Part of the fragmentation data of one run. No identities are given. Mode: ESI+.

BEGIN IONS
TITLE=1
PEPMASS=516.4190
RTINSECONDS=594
89.0632 25
121.1051 28
141.1136 25
163.1169 25
206.1225 40
232.2158 34
280.1750 24
313.2921 25
320.1169 28
416.3612 31
447.1889 36
452.2433 49
498.4323 999
499.4399 311
END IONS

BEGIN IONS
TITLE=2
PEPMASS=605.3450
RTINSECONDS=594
80.0618 46
103.0385 74
103.0441 42
112.1159 73
235.1224 40
292.1909 435
292.2048 85
323.1987 49
336.2196 42
380.2400 44
417.2961 45
431.9941 49
505.1798 41
605.3422 999
END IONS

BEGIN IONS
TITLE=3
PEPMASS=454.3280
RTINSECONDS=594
111.0406 269
128.0721 481
182.1580 221
208.2076 268
210.1399 300
210.1514 999
227.2009 319
308.2933 440
326.3014 307
333.1380 944
333.1552 504
336.2583 273
372.1704 712
373.1713 356
END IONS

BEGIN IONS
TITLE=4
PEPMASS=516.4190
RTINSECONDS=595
121.0724 44
154.0933 43
206.9263 26
233.1436 31
271.1481 38
278.2341 27
345.1880 36
401.1966 37
457.2904 29
498.4321 999
499.2902 55
499.4311 233
499.4533 75
500.4585 27
END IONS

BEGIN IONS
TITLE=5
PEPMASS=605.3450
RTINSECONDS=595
89.0657 49
103.0427 65
253.0891 61
292.1931 344
292.2093 89
293.1959 75
336.2216 77
380.2347 99
419.9167 58
527.2892 86
587.3297 79
588.3474 58
588.3793 55
605.3517 999
END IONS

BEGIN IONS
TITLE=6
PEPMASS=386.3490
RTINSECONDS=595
120.9680 34
304.3000 999
305.3044 153
END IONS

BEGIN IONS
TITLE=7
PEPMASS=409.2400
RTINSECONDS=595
59.0547 634
91.0601 634
138.1286 865
159.1188 634
193.1843 615
223.1587 653
254.2424 787
256.3004 672
283.1712 980
295.3095 999
320.1997 596
388.2328 711
392.2027 711
392.2762 845
END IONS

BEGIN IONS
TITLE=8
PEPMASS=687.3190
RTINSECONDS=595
142.9403 26
221.1384 28
339.1571 245
340.1543 23
340.1763 31
371.1321 22
371.1651 999
371.1905 52
372.1718 195
372.1844 59
539.2798 26
626.2396 24
670.4271 23
671.2185 24
END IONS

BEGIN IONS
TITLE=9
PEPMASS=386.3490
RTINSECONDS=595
120.9657 35
304.3005 999
305.3016 153
305.3163 44
END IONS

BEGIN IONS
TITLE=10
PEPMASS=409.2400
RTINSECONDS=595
103.0861 593
112.1141 651
119.0847 623
127.0481 593
129.0748 521
135.0733 535
214.0205 868
223.1391 565
272.1270 565
309.1487 535
311.2948 695
327.1682 521
336.2341 999
381.0217 651
END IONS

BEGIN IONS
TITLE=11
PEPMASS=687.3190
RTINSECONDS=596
142.9501 39
339.1576 227
339.1755 36
365.2369 24
371.1642 999
372.1626 172
372.1802 28
443.1562 22
450.0236 22
457.4129 56
491.1234 22
564.2710 25
585.8748 22
647.4008 26
END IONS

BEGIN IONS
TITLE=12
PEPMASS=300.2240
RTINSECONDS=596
67.0557 42
70.0691 22
71.0831 23
81.0686 25
90.0561 999
91.0592 21
95.0884 112
109.1034 37
147.1192 21
212.0642 20
END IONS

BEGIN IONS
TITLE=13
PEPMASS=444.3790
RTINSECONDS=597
311.2953 999
312.2984 116
312.3097 51
END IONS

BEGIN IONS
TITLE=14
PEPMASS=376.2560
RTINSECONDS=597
100.1097 39
133.1017 150
147.1149 50
151.1143 39
165.0557 72
165.0904 37
179.1069 109
182.1163 36
193.1235 999
194.1227 58
221.1121 53
221.1219 63
249.1819 42
277.1790 43
END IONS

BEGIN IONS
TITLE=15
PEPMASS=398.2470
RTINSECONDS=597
83.0883 256
95.0873 162
100.1120 999
100.1180 617
123.1172 166
161.1291 158
165.1357 166
180.1074 179
218.1617 203
219.1479 260
287.1635 248
357.2290 154
362.3441 162
380.3685 199
END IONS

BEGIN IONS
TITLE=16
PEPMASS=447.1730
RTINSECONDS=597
101.0644 284
109.0644 300
125.0995 520
179.1292 292
259.1317 339
312.1664 300
313.3128 323
320.1326 276
356.0748 347
365.1374 776
365.1553 999
365.1710 355
375.7016 307
406.2830 300
END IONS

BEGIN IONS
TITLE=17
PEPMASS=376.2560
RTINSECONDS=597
100.1094 46
133.1009 115
147.1181 75
147.1280 44
165.0534 66
175.1122 87
193.1227 999
194.1256 94
221.1174 102
249.1851 134
292.2271 64
294.2994 82
348.2885 95
348.3086 44
END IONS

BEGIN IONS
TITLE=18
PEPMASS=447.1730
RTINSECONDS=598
111.0887 276
133.0889 282
173.0624 194
185.1272 300
190.1032 182
205.1449 200
220.1451 241
268.1517 188
299.2472 194
304.1379 212
319.1026 182
350.3249 270
365.1472 999
367.2045 341
END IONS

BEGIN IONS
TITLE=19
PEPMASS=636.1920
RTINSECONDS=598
149.0245 121
207.0662 259
208.0667 27
247.0986 38
355.0825 38
413.1186 20
561.1424 103
619.1832 999
620.1871 352
END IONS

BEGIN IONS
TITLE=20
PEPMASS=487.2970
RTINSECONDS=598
365.1464 999
366.1470 21
383.1600 31
406.1697 37
END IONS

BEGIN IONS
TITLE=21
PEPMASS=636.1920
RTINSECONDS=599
149.0217 92
149.0307 46
189.0527 25
207.0658 227
207.0775 59
247.0952 42
355.0800 28
413.1251 31
561.1349 67
561.1581 30
619.1817 999
620.1873 247
END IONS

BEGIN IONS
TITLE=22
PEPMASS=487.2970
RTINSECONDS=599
365.1451 999
383.1537 25
END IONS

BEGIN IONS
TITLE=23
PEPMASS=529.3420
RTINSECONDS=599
206.0464 999
207.0504 34
324.3279 673
325.3297 107
365.1461 421
366.1451 80
366.1612 47
369.3821 48
383.1596 29
391.3691 313
392.3653 72
392.3815 31
406.1727 74
END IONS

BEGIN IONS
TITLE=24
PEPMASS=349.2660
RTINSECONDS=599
57.0733 140
71.0856 153
89.0574 114
89.0658 349
123.1233 149
125.0784 85
133.0840 131
163.0518 186
167.0421 79
232.1069 83
233.1189 94
248.2010 999
263.1488 127
349.2695 291
END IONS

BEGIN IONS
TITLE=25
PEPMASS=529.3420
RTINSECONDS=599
138.0703 26
206.0467 999
207.0489 30
324.3272 674
325.3315 132
365.1464 434
366.1490 74
369.3880 39
383.1595 28
391.3667 385
392.3701 47
406.1675 22
406.1783 40
407.1694 23
END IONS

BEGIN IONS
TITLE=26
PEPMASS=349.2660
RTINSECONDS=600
81.0715 105
85.0985 102
89.0626 275
133.0821 125
136.0712 97
210.1606 123
221.1014 87
239.1449 95
248.1963 999
248.2140 597
259.2440 105
266.2134 169
270.1906 171
332.2296 123
END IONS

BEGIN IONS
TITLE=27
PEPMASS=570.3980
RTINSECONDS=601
227.2010 999
228.2067 115
END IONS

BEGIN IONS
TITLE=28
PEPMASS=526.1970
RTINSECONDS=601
89.0644 27
227.2013 999
228.1996 29
228.2106 103
485.2582 24
END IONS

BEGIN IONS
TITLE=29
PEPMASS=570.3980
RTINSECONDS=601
133.0876 36
227.2010 999
228.2058 99
END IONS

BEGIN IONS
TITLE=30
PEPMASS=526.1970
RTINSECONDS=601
89.0606 35
133.0856 43
138.0969 41
177.1131 31
178.9912 24
227.2013 999
228.2109 45
272.2426 27
383.1676 26
431.3745 32
443.2105 46
453.5147 35
485.2858 33
486.2691 31
END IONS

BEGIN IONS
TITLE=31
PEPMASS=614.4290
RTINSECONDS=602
133.0854 35
227.2010 999
228.2015 53
228.2123 34
END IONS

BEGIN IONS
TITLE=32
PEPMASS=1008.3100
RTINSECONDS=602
149.0201 41
207.0658 999
208.0644 31
413.1237 905
414.1301 173
561.1423 47
619.1827 687
620.1870 159
767.1960 56
825.2405 450
826.2422 203
973.2593 197
974.2599 109
1008.2973 271
END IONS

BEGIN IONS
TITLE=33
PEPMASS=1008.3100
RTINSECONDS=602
207.0649 957
208.0767 39
413.1236 999
414.1284 143
561.1402 32
619.1832 782
620.1888 218
767.2004 124
768.2004 56
825.2410 477
826.2462 169
973.2592 196
974.2604 134
1008.2968 210
END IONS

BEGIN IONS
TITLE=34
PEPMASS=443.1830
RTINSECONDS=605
119.0830 339
142.9306 372
142.9429 999
165.0891 307
171.0164 330
183.0956 434
183.1073 275
313.1102 788
323.2617 295
331.1187 487
359.2097 288
405.2690 467
425.2237 346
426.2505 301
END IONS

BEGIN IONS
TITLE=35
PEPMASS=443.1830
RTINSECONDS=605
104.9966 518
119.0857 328
142.9443 571
183.1005 458
225.0977 505
285.2247 308
291.1332 256
331.1154 999
331.1284 344
363.2431 420
382.2051 446
403.1685 505
403.2907 354
425.2241 289
END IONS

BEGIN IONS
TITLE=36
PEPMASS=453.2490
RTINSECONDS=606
371.1634 999
372.1663 167
END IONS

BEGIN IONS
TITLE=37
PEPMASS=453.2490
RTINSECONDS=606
371.1633 999
372.1671 174
END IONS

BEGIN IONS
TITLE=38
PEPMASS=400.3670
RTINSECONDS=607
318.3152 999
319.3213 136
END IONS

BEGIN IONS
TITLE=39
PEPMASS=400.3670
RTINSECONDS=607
318.3161 999
319.3177 134
319.3332 37
END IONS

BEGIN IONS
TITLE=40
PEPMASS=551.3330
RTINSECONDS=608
95.0562 339
96.0912 358
133.0751 349
336.2416 999
351.3818 368
385.1839 480
409.7421 443
429.2408 660
431.2107 509
463.2757 386
463.2903 573
506.2938 386
510.3274 405
533.3292 744
END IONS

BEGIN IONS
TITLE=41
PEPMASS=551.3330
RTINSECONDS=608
109.1008 347
112.1169 255
135.0853 999
156.0726 305
232.1314 276
237.1015 255
259.1549 269
385.2176 255
409.1900 269
468.9765 326
479.0008 255
522.4683 375
523.2386 283
END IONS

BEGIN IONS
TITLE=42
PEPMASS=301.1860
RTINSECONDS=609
105.0708 292
109.1067 101
117.0683 156
117.0749 110
131.0869 604
133.1018 999
133.1127 239
147.1175 142
159.0385 99
159.1248 160
173.1366 646
174.1372 130
175.1326 73
286.2260 76
END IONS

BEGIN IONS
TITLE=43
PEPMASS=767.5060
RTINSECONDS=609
100.1102 8
112.1133 9
120.0766 8
177.1052 20
372.1704 7
549.7295 7
588.3062 6
609.3137 10
674.2451 11
685.3895 10
713.0527 11
736.3500 7
745.6115 14
767.5153 999
END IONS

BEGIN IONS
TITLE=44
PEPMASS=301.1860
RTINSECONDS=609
81.0669 91
91.0513 74
105.0722 85
109.1055 188
117.0750 81
119.0814 88
121.1020 71
129.0772 122
131.0791 92
131.0873 387
133.1031 999
134.1100 88
173.1361 156
261.1807 100
END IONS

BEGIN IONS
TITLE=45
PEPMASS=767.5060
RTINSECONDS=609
168.1017 10
262.1357 12
495.2108 10
512.6862 10
573.9474 15
575.4241 11
632.7413 11
673.0598 13
700.3555 11
718.4524 13
728.4574 12
749.5107 11
750.4988 23
767.5160 999
END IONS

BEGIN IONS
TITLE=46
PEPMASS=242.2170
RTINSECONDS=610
74.0615 195
88.0745 249
100.0758 245
102.0842 164
102.0913 999
114.9542 199
116.0986 166
116.1077 391
130.0880 213
155.0892 217
160.0943 146
198.1946 245
224.2280 227
224.2464 255
END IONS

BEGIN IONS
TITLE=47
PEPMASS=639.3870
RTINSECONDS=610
244.2258 300
245.1510 338
245.9040 261
296.1555 261
313.1867 292
339.1643 469
444.6993 307
474.9779 323
487.2483 277
491.3073 430
521.4653 292
524.9979 615
549.7844 999
579.2198 254
END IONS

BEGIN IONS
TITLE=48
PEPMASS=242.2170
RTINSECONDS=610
85.1052 123
95.0865 491
102.0902 504
102.0953 296
114.9557 250
116.1074 999
130.1248 436
131.0847 111
142.0718 111
145.0634 107
158.1192 301
160.0893 111
172.1695 178
201.0778 250
END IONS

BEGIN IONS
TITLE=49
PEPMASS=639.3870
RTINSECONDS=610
213.1234 894
327.1410 946
344.7043 999
411.9756 911
498.3763 789
581.3340 789
END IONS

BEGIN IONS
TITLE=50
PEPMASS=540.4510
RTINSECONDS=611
112.1141 999
113.1135 59
117.0954 29
162.0327 30
210.0981 25
268.1266 38
377.1609 47
381.2076 25
421.2751 49
500.3310 28
522.4360 35
523.3834 49
523.4827 33
524.4420 48
END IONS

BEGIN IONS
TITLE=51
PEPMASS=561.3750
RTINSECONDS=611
120.0652 683
120.0767 999
179.1140 436
254.9106 573
274.1491 505
292.2551 419
295.1334 410
297.1696 522
321.8049 410
363.2764 419
435.8240 565
442.3705 898
451.3510 470
525.4767 693
END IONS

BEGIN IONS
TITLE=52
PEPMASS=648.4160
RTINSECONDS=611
103.0385 545
103.0454 310
131.0741 471
175.0931 276
191.1034 150
235.1124 158
235.1249 152
247.2089 379
291.2274 404
505.2670 165
630.4819 190
631.4170 192
632.4255 195
648.4203 999
END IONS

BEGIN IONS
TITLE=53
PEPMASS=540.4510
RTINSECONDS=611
100.1121 59
107.0839 68
112.1132 999
339.2002 69
393.3030 81
404.3307 65
425.2571 60
441.7934 65
448.3399 84
454.8446 63
487.3493 62
490.8053 59
524.4575 89
540.4490 154
END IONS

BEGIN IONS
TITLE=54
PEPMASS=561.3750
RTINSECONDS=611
179.1147 985
224.1769 999
261.1914 828
265.1064 585
292.0361 842
295.9304 719
364.0638 699
399.2738 585
416.9961 828
433.2934 656
463.2282 899
516.4553 628
521.3043 614
543.4343 656
END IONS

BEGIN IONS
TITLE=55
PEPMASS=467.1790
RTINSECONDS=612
198.9663 375
207.1830 80
242.9556 318
242.9701 98
255.1814 90
260.1820 114
311.0919 345
311.1088 151
355.0801 999
355.1068 85
385.1775 102
388.2941 57
427.1993 60
439.3432 62
END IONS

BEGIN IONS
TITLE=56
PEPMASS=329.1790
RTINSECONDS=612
105.0328 353
171.0747 33
171.0838 35
174.1080 24
187.1124 999
188.1118 52
188.1225 36
199.1121 48
199.1205 33
213.1286 118
227.1428 48
227.1547 31
269.1928 44
311.2164 24
END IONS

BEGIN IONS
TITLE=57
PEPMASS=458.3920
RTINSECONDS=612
89.0596 75
121.0621 69
121.0699 88
133.0872 72
165.0926 74
209.1118 23
247.2083 72
291.2322 51
315.1825 35
315.1946 28
339.3267 999
340.3292 181
END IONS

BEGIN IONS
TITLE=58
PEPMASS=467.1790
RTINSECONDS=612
109.1035 55
114.1036 58
198.9570 57
198.9666 289
224.9433 82
242.9570 141
242.9661 62
257.2145 54
311.0919 377
355.0812 999
385.1860 103
385.8528 60
386.1844 76
386.2566 57
END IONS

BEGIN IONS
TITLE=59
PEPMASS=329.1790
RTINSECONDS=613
77.0447 25
105.0335 214
117.0686 28
171.0783 104
171.0876 100
187.1133 999
188.1130 58
199.1116 56
207.0644 27
209.1349 48
213.1293 140
227.1454 47
269.1446 26
269.1942 51
END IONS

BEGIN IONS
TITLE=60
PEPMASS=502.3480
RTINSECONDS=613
87.0478 188
89.0590 382
89.0658 394
121.0658 904
133.0885 999
165.0919 977
209.1121 213
247.2017 302
247.2146 610
291.2326 924
332.1888 459
359.2053 606
380.1182 622
502.3531 298
END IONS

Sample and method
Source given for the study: cover crops
Preparation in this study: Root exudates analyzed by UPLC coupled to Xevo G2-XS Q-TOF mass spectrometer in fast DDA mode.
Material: root exudate
Data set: CoverCrop RootExudates LCMS/MS DDA
